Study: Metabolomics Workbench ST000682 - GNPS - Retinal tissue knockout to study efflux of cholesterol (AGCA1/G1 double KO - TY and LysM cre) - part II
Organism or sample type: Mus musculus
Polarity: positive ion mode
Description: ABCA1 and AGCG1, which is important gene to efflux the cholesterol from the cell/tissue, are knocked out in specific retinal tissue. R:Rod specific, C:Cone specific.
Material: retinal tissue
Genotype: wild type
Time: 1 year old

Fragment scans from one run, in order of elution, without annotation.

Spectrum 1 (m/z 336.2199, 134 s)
301.142,100.00%;
313.206,75.34%;
322.273,73.34%;
301.211,69.87%;
331.217,37.26%;
295.193,12.05%;
149.023,8.97%;
205.088,4.42%;
151.097,3.52%;
274.277,3.35%;
313.165,3.05%;
257.015,2.65%;
322.211,2.48%;
313.109,2.44%

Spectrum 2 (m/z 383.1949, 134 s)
355.283,100.00%;
383.199,46.63%;
313.207,19.59%;
331.216,10.47%;
301.212,4.29%;
119.086,3.80%;
350.323,3.45%;
333.299,3.34%;
301.142,2.20%

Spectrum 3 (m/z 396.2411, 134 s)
313.205,100.00%;
355.283,63.92%;
383.199,55.66%;
331.215,45.41%;
295.196,22.30%;
355.215,17.21%;
383.333,11.82%;
373.226,8.92%;
379.287,5.97%;
336.220,5.35%;
301.213,4.50%;
287.236,4.45%;
396.246,3.54%;
269.231,3.13%

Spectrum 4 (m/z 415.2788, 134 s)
313.206,100.00%;
331.217,53.22%;
355.280,26.49%;
415.282,21.35%;
383.199,15.36%;
355.218,14.16%;
295.196,11.58%;
119.086,9.55%;
373.228,6.58%;
383.333,4.17%;
336.222,2.55%;
379.282,2.38%;
354.237,2.18%

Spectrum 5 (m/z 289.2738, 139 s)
191.179,100.00%;
107.072,40.49%;
189.124,26.51%;
121.100,23.40%;
272.225,21.06%;
149.095,18.36%;
149.134,18.36%;
135.118,17.14%;
254.223,15.82%;
123.088,11.33%;
89.064,9.90%;
145.100,8.54%;
203.149,8.08%;
149.145,6.93%

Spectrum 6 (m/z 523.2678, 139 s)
523.274,100.00%;
289.274,71.00%;
59.064,30.40%;
306.301,26.51%;
463.307,5.15%;
331.154,2.99%;
306.195,2.52%;
235.150,2.49%;
365.266,2.20%;
227.201,1.95%;
289.147,1.68%;
306.177,1.57%;
289.181,1.52%;
491.302,1.46%

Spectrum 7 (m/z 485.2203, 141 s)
485.221,100.00%;
429.159,40.38%;
223.052,25.61%;
279.120,12.42%;
59.063,8.00%;
241.063,7.95%;
271.202,7.01%;
335.174,5.67%;
151.053,4.67%;
141.072,4.51%;
373.112,3.83%;
159.082,3.70%;
241.201,3.66%;
135.114,3.41%

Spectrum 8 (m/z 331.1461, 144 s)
301.142,100.00%;
149.023,29.91%;
235.146,14.06%;
220.125,13.78%;
331.148,11.66%;
205.088,6.89%;
313.145,4.91%;
301.214,3.42%;
314.150,3.24%;
279.156,2.95%;
223.144,2.47%;
279.091,2.04%

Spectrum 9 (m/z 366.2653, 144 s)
88.113,100.00%;
301.141,51.42%;
220.126,12.76%;
235.147,12.26%;
331.145,8.48%;
366.262,8.39%;
149.022,7.09%;
331.210,4.50%;
313.146,3.76%;
205.091,3.59%

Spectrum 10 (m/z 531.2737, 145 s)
496.422,100.00%;
283.176,65.28%;
531.275,58.50%;
119.086,46.17%;
479.394,19.12%;
133.066,11.30%;
492.344,10.72%;
177.113,7.29%;
133.086,6.54%;
397.201,5.03%;
263.130,4.17%;
411.178,3.97%;
307.119,3.53%;
239.149,2.43%

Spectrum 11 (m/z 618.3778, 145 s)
584.474,100.00%;
219.174,63.53%;
584.379,49.37%;
220.177,49.29%;
541.451,38.77%;
371.228,24.29%;
618.379,22.27%;
88.113,11.33%;
567.446,10.05%;
327.200,6.07%;
496.413,5.72%;
531.276,5.04%;
177.111,3.25%;
524.415,3.20%

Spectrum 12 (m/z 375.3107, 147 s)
149.024,100.00%;
256.265,78.91%;
357.297,24.48%;
256.214,9.62%;
324.245,8.57%;
163.075,6.40%;
170.108,5.88%;
279.160,5.86%;
324.209,5.41%;
155.078,4.68%;
209.086,4.35%;
289.208,4.26%;
239.133,3.10%;
214.144,2.93%

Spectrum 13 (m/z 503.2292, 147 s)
256.264,100.00%;
357.301,61.57%;
149.022,53.37%;
377.086,21.18%;
324.239,17.68%;
503.224,11.62%;
375.223,10.71%;
279.167,10.39%;
59.064,9.03%;
165.038,8.87%;
239.144,8.01%;
147.021,7.90%;
324.216,7.46%;
433.132,7.19%

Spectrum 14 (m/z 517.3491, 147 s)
517.347,100.00%;
503.377,24.82%;
256.266,15.22%;
377.093,6.73%;
149.022,5.51%;
321.027,4.70%;
357.297,4.52%;
503.231,3.81%;
324.212,3.14%;
375.200,2.85%;
324.244,2.79%;
256.150,2.75%;
433.146,2.68%;
375.286,2.38%

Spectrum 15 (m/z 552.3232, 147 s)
517.347,100.00%;
552.323,13.73%;
503.375,12.05%;
256.265,8.76%;
88.114,7.41%;
503.404,3.17%;
357.295,3.12%;
375.309,2.83%;
517.250,2.35%;
149.024,2.17%;
357.308,2.14%

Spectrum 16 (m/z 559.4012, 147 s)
517.348,100.00%;
552.322,19.65%;
503.385,16.10%;
559.408,8.13%;
59.064,5.44%;
256.263,4.50%;
357.308,3.68%;
552.379,3.21%;
503.255,2.98%;
377.085,2.42%;
552.241,2.39%;
517.447,2.06%

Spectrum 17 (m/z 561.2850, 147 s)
517.348,100.00%;
561.286,45.73%;
552.321,20.54%;
559.399,14.61%;
59.063,13.31%;
503.376,6.65%;
433.156,4.97%;
256.263,4.84%;
503.397,4.04%;
552.382,3.44%;
503.236,3.26%;
357.307,3.18%;
559.253,3.11%;
559.308,2.95%

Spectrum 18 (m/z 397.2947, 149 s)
342.372,100.00%;
397.295,23.72%;
301.143,15.58%;
119.085,6.95%;
325.314,3.45%;
133.066,2.39%

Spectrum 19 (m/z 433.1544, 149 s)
430.390,100.00%;
311.294,96.09%;
342.371,37.35%;
397.293,18.64%;
433.155,12.84%;
301.139,6.08%;
430.310,4.56%;
416.216,4.40%;
397.204,4.36%;
119.086,3.29%;
429.037,2.97%

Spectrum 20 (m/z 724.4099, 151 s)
724.409,100.00%;
695.359,64.84%;
88.114,19.81%;
675.263,2.69%;
659.289,2.37%

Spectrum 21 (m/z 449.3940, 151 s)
383.331,100.00%;
411.175,79.10%;
269.229,72.56%;
59.063,26.73%;
449.390,17.81%;
133.063,11.07%;
194.104,8.78%;
201.166,7.45%;
199.150,7.41%;
157.111,7.24%;
171.129,6.62%;
189.167,6.14%;
213.179,6.13%;
328.216,5.71%

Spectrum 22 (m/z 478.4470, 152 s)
473.324,100.00%;
383.329,28.98%;
411.173,12.87%;
473.267,10.91%;
269.227,10.68%;
449.384,9.07%;
88.115,6.89%;
473.238,4.85%;
478.449,4.11%;
449.228,3.58%;
449.406,3.19%;
449.327,2.79%;
389.276,2.59%;
473.387,2.45%

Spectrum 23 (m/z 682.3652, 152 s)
501.376,100.00%;
682.361,76.12%;
473.327,25.54%;
377.091,11.86%;
411.173,7.67%;
637.304,6.95%;
383.329,6.15%;
503.240,5.32%;
321.028,5.05%;
473.270,3.96%;
433.144,3.26%;
503.221,3.20%;
520.274,3.20%;
581.222,2.96%

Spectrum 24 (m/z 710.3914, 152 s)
501.372,100.00%;
682.358,96.83%;
710.389,55.42%;
74.098,17.65%;
473.317,13.62%;
637.304,12.39%;
377.093,10.02%;
473.339,8.91%;
581.244,8.43%;
383.333,6.74%;
503.233,5.35%;
682.475,4.39%;
520.380,4.06%;
473.260,3.98%

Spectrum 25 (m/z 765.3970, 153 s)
738.418,100.00%;
637.300,31.23%;
682.364,17.53%;
710.394,15.94%;
501.379,13.13%;
581.240,9.19%;
129.102,5.05%;
525.179,3.35%;
765.408,2.11%;
473.330,2.05%

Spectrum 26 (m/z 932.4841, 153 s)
637.302,100.00%;
654.330,73.14%;
738.415,63.87%;
932.478,14.76%;
581.240,11.90%;
710.395,10.97%;
682.365,7.90%;
501.374,6.70%;
279.155,2.30%

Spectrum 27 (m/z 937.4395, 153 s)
637.305,100.00%;
937.442,50.78%;
654.332,47.75%;
659.287,40.77%;
738.411,33.98%;
301.141,24.12%;
581.237,13.78%;
932.478,8.62%;
583.385,5.32%;
682.359,4.60%;
710.396,4.53%;
501.376,2.75%;
584.386,2.52%;
638.316,2.38%

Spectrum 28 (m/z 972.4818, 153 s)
637.305,100.00%;
654.332,45.34%;
638.312,21.29%;
972.478,18.52%;
581.243,13.12%;
655.338,7.51%;
659.290,7.15%;
937.443,6.43%;
582.248,2.13%

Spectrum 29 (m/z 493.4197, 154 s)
413.324,100.00%;
391.343,19.64%;
195.123,13.53%;
408.366,12.30%;
493.422,2.29%

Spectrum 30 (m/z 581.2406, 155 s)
581.241,100.00%;
413.323,29.13%;
525.177,19.35%;
337.021,8.84%;
393.085,6.27%;
391.341,5.05%;
469.116,4.00%;
408.368,3.41%;
493.350,2.75%;
195.120,1.77%;
493.416,1.43%;
147.117,1.05%;
239.046,0.80%;
579.400,0.65%
